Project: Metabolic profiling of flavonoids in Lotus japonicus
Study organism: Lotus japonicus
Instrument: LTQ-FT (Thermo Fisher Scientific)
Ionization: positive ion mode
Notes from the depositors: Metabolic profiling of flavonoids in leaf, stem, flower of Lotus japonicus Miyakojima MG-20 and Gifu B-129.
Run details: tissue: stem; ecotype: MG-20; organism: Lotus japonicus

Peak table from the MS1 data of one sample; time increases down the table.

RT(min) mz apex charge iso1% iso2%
40.10 562.3412 9.0e3 - - -
40.10 447.1285 7.7e3 - - -
40.11 500.1761 1.8e4 - - -
40.11 795.1788 1.1e4 1 45 -
40.11 505.1314 9.4e3 - - -
40.11 681.2046 9.0e3 - - -
40.13 807.1682 8.4e3 - - -
40.14 743.1154 2.1e4 1 31 44
40.14 1004.5045 9.8e3 1 61 -
40.14 893.1831 9.2e3 - - -
40.16 235.1803 2.8e4 1 12 -
40.16 735.1213 1.2e4 1 45 -
40.16 1077.5471 9.7e3 1 63 -
40.16 747.1105 8.7e3 - - -
40.18 697.3076 1.9e4 1 41 -
40.18 761.2259 1.7e4 - - -
40.18 665.2813 1.6e4 - - -
40.18 853.2516 1.4e4 1 44 -
40.18 1261.5805 1.4e4 1 69 32
40.18 589.1913 9.0e3 - - -
40.19 418.0117 1.1e4 - - -
40.19 667.2968 9.1e3 - - -
40.19 607.2017 9.0e3 - - -
40.19 447.0485 7.8e3 - - -
40.21 378.1295 2.1e4 - - -
40.21 683.2921 1.6e4 - - -
40.24 309.9976 2.0e4 - - -
40.24 787.2077 1.5e4 1 51 -
40.24 1119.7246 9.6e3 - - -
40.24 311.9946 7.9e3 - - -
40.26 414.0161 2.1e4 - - -
40.26 839.2004 1.1e4 - - -
40.26 405.2079 7.8e3 - - -
40.28 817.2180 3.2e4 1 46 -
40.31 416.0130 1.2e4 - - -
40.31 807.2702 1.2e4 1 37 -
40.33 540.9465 1.1e4 - - -
40.33 842.3072 8.5e3 - - -
40.34 304.6406 9.5e3 - - -
40.38 729.2750 1.0e4 1 45 -
